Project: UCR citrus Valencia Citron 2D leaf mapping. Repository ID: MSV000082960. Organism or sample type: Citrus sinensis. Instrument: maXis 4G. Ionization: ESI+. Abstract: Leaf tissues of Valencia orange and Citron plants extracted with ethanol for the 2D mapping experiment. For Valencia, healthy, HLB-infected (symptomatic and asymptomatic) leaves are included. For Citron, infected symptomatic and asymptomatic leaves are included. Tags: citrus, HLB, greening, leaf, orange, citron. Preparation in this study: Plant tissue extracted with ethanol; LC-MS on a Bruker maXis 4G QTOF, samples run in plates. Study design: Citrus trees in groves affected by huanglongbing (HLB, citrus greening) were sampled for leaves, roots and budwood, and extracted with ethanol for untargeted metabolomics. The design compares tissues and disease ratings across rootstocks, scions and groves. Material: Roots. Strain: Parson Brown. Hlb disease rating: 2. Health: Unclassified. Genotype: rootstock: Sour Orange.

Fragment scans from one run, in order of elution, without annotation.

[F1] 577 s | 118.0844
101.950(65); 104.017(79); 118.086(1000)

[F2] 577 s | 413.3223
121.095(45); 138.132(75); 143.081(59); 177.152(103); 179.135(51); 264.006(45); 265.125(45); 266.946(51); 317.844(65); 332.878(43); 341.199(53); 349.216(49); 361.184(61); 372.874(53); 380.180(51); 381.888(75); 383.874(55); 388.889(128); 390.848(53); 397.329(63); 411.364(55); 413.323(1000)

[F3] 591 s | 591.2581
239.206(17); 445.194(30); 445.242(41); 459.248(52); 461.241(20); 473.228(36); 474.237(41); 475.249(18); 487.247(110); 488.252(76); 489.246(27); 503.205(18); 518.797(18); 531.237(98); 532.239(114); 533.260(38); 541.710(19); 559.245(18); 563.267(22); 576.227(19); 589.244(23); 591.261(1000)

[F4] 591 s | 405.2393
81.871(131); 119.084(126); 131.051(231); 161.129(131); 163.147(111); 189.054(342); 203.077(121); 223.048(141); 223.925(136); 241.835(116); 243.060(116); 243.101(171); 255.104(1000); 256.105(186); 269.116(377); 281.918(161); 289.133(121); 291.916(141); 363.203(126); 369.031(161); 393.251(131); 405.238(286)

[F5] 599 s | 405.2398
121.099(336); 159.113(143); 162.136(143); 163.145(138); 177.051(171); 189.054(977); 190.059(184); 194.072(138); 203.065(161); 237.934(138); 243.108(304); 255.103(1000); 269.117(585); 287.190(152); 288.028(175); 295.127(134); 323.161(212); 345.132(138); 349.810(157); 384.758(147); 403.165(198); 405.237(484)

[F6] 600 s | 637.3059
130.106(18); 147.115(34); 175.012(24); 202.028(15); 227.051(25); 239.050(34); 337.023(216); 338.035(16); 393.084(148); 394.085(29); 435.114(20); 468.076(16); 469.113(26); 522.328(18); 525.176(130); 526.180(31); 581.194(14); 581.242(359); 582.252(94); 583.250(35); 606.278(15); 637.305(1000)

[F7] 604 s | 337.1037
85.100(136); 95.081(107); 178.167(85); 203.020(147); 241.049(103); 241.198(99); 241.217(110); 261.061(195); 281.069(103); 292.083(110); 304.243(118); 306.161(107); 308.904(132); 313.200(158); 325.871(114); 331.213(1000); 332.216(136); 335.077(96); 335.180(294); 335.217(471); 335.288(129); 337.104(592)

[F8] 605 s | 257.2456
85.108(78); 97.100(237); 98.072(127); 103.075(185); 116.925(68); 123.078(65); 187.156(71); 198.916(78); 200.082(75); 205.030(107); 217.050(68); 223.108(97); 227.072(75); 229.044(110); 230.049(78); 230.935(71); 233.943(91); 243.017(68); 250.870(107); 252.905(114); 252.952(192); 257.248(1000)

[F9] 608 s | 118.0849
104.034(42); 118.085(1000)

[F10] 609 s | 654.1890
299.173(72); 478.123(71); 491.094(66); 492.092(157); 493.137(68); 494.112(163); 494.152(855); 495.152(358); 496.149(229); 506.117(196); 507.117(128); 508.123(75); 509.124(78); 520.135(111); 521.132(160); 522.123(101); 523.127(147); 594.171(1000); 595.167(372); 596.169(506); 597.178(130); 654.192(745)

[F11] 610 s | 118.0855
95.951(34); 118.086(1000)

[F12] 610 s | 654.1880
333.739(46); 458.833(46); 492.102(95); 493.111(84); 494.099(98); 494.148(424); 496.151(147); 506.113(99); 508.114(84); 509.120(66); 520.135(57); 521.142(63); 522.139(93); 523.156(60); 537.165(55); 543.082(63); 594.092(61); 594.168(1000); 595.171(355); 596.176(335); 597.193(58); 654.193(711)

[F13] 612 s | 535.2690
331.352(36); 346.275(51); 358.031(55); 406.210(31); 419.220(49); 428.835(45); 433.202(53); 434.233(33); 435.249(124); 447.215(147); 448.225(89); 455.481(48); 461.224(38); 462.813(32); 474.888(45); 476.794(33); 507.244(35); 507.280(53); 508.273(62); 509.216(42); 515.796(32); 535.270(1000)

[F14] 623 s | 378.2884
81.068(34); 83.082(21); 95.084(24); 109.097(22); 112.026(53); 131.000(51); 149.010(110); 167.020(38); 223.043(70); 245.158(91); 267.272(55); 323.223(49); 341.233(59); 341.302(71); 342.243(32); 342.303(60); 359.245(185); 359.312(67); 360.252(39); 361.236(20); 365.811(23); 378.289(1000)

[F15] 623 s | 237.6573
74.976(76); 85.098(116); 86.975(127); 109.102(83); 111.115(87); 113.128(69); 131.000(319); 149.011(518); 149.071(54); 167.022(243); 168.029(76); 172.972(72); 193.186(43); 208.144(123); 210.924(43); 211.923(40); 217.147(518); 226.149(1000); 227.147(109); 233.932(65); 236.156(141)

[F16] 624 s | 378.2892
85.100(30); 95.083(61); 112.026(41); 121.032(34); 131.001(77); 149.013(43); 167.020(29); 223.052(64); 245.159(27); 267.272(42); 303.295(19); 323.221(43); 341.196(18); 341.237(67); 341.302(61); 342.250(21); 342.304(30); 359.245(237); 359.319(51); 360.243(33); 360.317(20); 378.288(1000)

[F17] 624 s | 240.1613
83.083(91); 125.130(52); 130.971(50); 131.000(781); 132.002(101); 134.985(58); 149.011(1000); 151.150(50); 166.981(77); 167.023(793); 185.002(50); 185.036(56); 208.139(180); 209.146(52); 217.101(54); 217.147(652); 218.150(72); 226.120(64); 226.149(967); 227.149(137); 235.129(54); 235.157(118)

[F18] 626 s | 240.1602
81.077(68); 85.104(42); 95.083(36); 109.098(66); 113.096(42); 130.998(354); 134.987(36); 137.002(45); 148.978(36); 149.011(531); 153.005(37); 167.021(337); 183.033(58); 198.226(49); 208.128(87); 209.146(47); 217.143(474); 223.201(58); 223.271(55); 226.150(1000); 227.144(99); 229.156(40)

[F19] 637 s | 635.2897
386.151(69); 416.159(42); 446.202(52); 447.208(53); 450.323(58); 459.176(52); 459.212(44); 473.242(48); 473.413(81); 474.213(54); 475.214(107); 487.213(98); 488.145(72); 491.242(46); 497.354(48); 505.165(48); 519.263(56); 547.234(73); 547.256(77); 575.259(720); 576.267(328); 635.287(1000)

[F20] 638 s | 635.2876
183.118(52); 200.155(54); 251.151(39); 309.887(42); 334.794(42); 347.854(43); 436.342(42); 447.213(59); 448.966(40); 474.205(160); 475.208(104); 519.238(54); 547.271(46); 575.181(53); 575.268(552); 576.263(170); 577.273(82); 589.248(54); 599.228(39); 607.292(74); 633.181(42); 635.290(1000)

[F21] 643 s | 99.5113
88.005(303); 97.010(774); 99.511(1000)

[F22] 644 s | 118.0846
99.043(47); 118.085(1000)

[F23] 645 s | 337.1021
95.085(105); 106.972(101); 163.000(85); 172.999(113); 189.172(130); 221.066(77); 233.904(77); 257.244(109); 297.119(89); 303.906(73); 311.124(89); 326.121(65); 329.891(77); 337.105(1000)

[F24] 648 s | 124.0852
84.958(56); 109.033(18); 115.962(70); 124.085(1000)

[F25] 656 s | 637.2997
407.218(63); 421.234(76); 459.212(64); 460.217(57); 461.233(42); 475.208(69); 476.212(59); 485.238(53); 487.246(42); 489.224(46); 500.214(61); 503.240(68); 559.272(469); 560.272(111); 561.269(48); 578.280(46); 587.268(154); 597.408(50); 598.417(41); 619.290(365); 620.297(111); 637.304(1000)

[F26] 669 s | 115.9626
105.521(182); 115.963(1000)

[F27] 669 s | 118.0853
76.932(39); 115.963(85); 118.084(1000)

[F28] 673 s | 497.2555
81.069(273); 91.039(388); 103.039(188); 154.993(241); 163.004(151); 179.013(326); 189.940(167); 191.037(253); 201.000(143); 225.042(498); 264.860(151); 281.075(143); 332.159(433); 335.145(1000); 335.256(367); 336.148(331); 337.144(567); 340.242(163); 367.148(196); 387.207(163); 406.268(290); 479.301(224)

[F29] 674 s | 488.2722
96.084(50); 127.037(160); 135.123(51); 147.026(50); 156.039(48); 158.995(53); 177.116(50); 189.006(51); 199.071(67); 212.999(56); 227.099(86); 229.059(50); 283.151(48); 317.181(358); 318.182(165); 321.127(46); 335.189(295); 336.187(101); 336.265(51); 349.165(141); 349.659(73); 488.273(1000)

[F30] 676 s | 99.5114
97.008(1000); 97.993(165); 99.512(500)

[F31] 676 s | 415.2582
127.852(196); 157.026(139); 180.182(126); 236.056(143); 330.856(126); 367.212(156); 373.729(139); 385.755(143); 393.243(148); 394.747(1000); 394.972(139); 395.243(639); 395.473(165); 395.747(435); 402.253(156); 403.748(696); 403.795(278); 404.252(156); 404.266(165); 404.753(196); 405.252(187); 413.322(191)

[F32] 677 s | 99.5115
88.004(331); 97.009(1000)

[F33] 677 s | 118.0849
76.934(51); 118.085(1000)

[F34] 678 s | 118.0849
94.943(127); 112.953(55); 118.084(1000)

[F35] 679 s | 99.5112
97.008(699); 97.996(103); 99.511(1000)

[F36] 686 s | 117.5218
104.939(1000)

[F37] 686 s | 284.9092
95.073(310); 107.963(310); 116.971(591); 154.046(324); 162.989(310); 163.007(366); 207.976(352); 233.897(451); 234.889(380); 236.896(310); 237.056(310); 237.920(324); 251.922(352); 252.148(408); 259.005(338); 261.888(1000); 262.081(394); 263.884(436); 279.914(408); 280.903(380); 281.904(535); 283.256(352)

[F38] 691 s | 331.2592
162.902(182); 167.051(115); 202.176(148); 245.083(42); 245.879(76); 270.879(97); 275.125(45); 275.865(127); 278.798(58); 283.839(42); 291.930(88); 292.840(76); 299.118(58); 306.039(42); 311.853(58); 313.841(64); 324.970(58); 331.258(1000)

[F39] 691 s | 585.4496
128.954(92); 131.086(86); 135.116(89); 157.006(151); 215.186(155); 231.164(79); 241.191(79); 287.234(82); 307.223(122); 331.258(115); 333.240(135); 335.251(197); 365.126(92); 411.089(89); 473.333(89); 475.343(168); 489.355(115); 525.349(95); 561.239(99); 567.436(224); 582.317(112); 585.456(1000)

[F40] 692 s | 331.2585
150.057(47); 162.905(42); 167.002(51); 193.121(60); 193.182(56); 194.062(56); 196.859(86); 200.031(60); 204.892(60); 234.819(56); 248.877(63); 248.897(65); 265.887(119); 284.778(51); 286.067(53); 307.044(49); 308.783(49); 309.894(51); 315.167(60); 327.966(70); 329.136(84); 331.260(1000)

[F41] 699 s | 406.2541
99.039(180); 127.028(108); 145.050(430); 183.984(105); 186.974(121); 190.022(105); 201.061(118); 296.708(105); 299.220(127); 384.238(303); 384.752(207); 385.705(142); 385.739(1000); 385.965(217); 386.241(331); 386.747(214); 394.219(142); 394.746(768); 395.244(328); 395.745(325); 396.753(183); 406.248(173)

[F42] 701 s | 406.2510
81.028(67); 91.038(116); 97.028(98); 111.118(71); 145.049(355); 158.007(87); 167.011(133); 217.187(67); 248.057(116); 254.041(67); 384.222(80); 385.738(700); 386.188(122); 386.236(196); 386.736(220); 394.231(78); 394.744(1000); 395.248(149); 395.745(122); 396.235(76); 396.748(124); 406.250(229)

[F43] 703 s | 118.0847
74.938(33); 92.941(58); 118.085(1000)

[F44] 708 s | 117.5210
76.929(917); 94.933(833); 94.946(1000); 111.955(792); 112.968(917)

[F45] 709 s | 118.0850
112.967(85); 118.087(1000)

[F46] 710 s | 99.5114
78.998(299); 94.941(149); 97.008(1000); 98.010(231)

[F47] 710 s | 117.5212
104.935(1000)

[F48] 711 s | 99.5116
88.002(736); 96.994(585); 97.009(1000)

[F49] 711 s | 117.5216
92.946(1000)

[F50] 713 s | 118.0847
76.931(94); 94.941(37); 96.994(57); 97.016(57); 103.938(68); 115.961(47); 118.086(1000)

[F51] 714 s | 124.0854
82.066(8); 83.059(6); 116.969(14); 124.085(1000)

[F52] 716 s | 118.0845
94.943(96); 113.025(66); 115.966(66); 118.086(1000)

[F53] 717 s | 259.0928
115.964(87); 149.060(113); 157.078(62); 190.066(76); 201.047(62); 205.046(73); 216.076(80); 216.120(73); 229.036(73); 230.863(55); 230.875(84); 235.158(73); 242.097(87); 253.903(95); 255.905(73); 259.094(1000)

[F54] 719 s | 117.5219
76.934(1000)

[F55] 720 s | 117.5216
76.931(736); 107.518(1000)

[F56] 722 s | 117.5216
94.940(1000)

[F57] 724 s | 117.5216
76.933(750); 94.938(1000)

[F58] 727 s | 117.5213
76.936(1000); 115.963(843)

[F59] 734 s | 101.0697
88.002(49); 91.010(48); 99.008(56); 101.070(1000)

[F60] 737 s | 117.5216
92.945(528); 94.946(1000); 109.019(1000); 115.960(694)

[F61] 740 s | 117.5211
85.038(750); 93.953(625); 94.941(1000); 104.939(563)

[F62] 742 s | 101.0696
88.023(41); 98.006(39); 101.069(1000)

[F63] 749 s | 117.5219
98.096(1000)
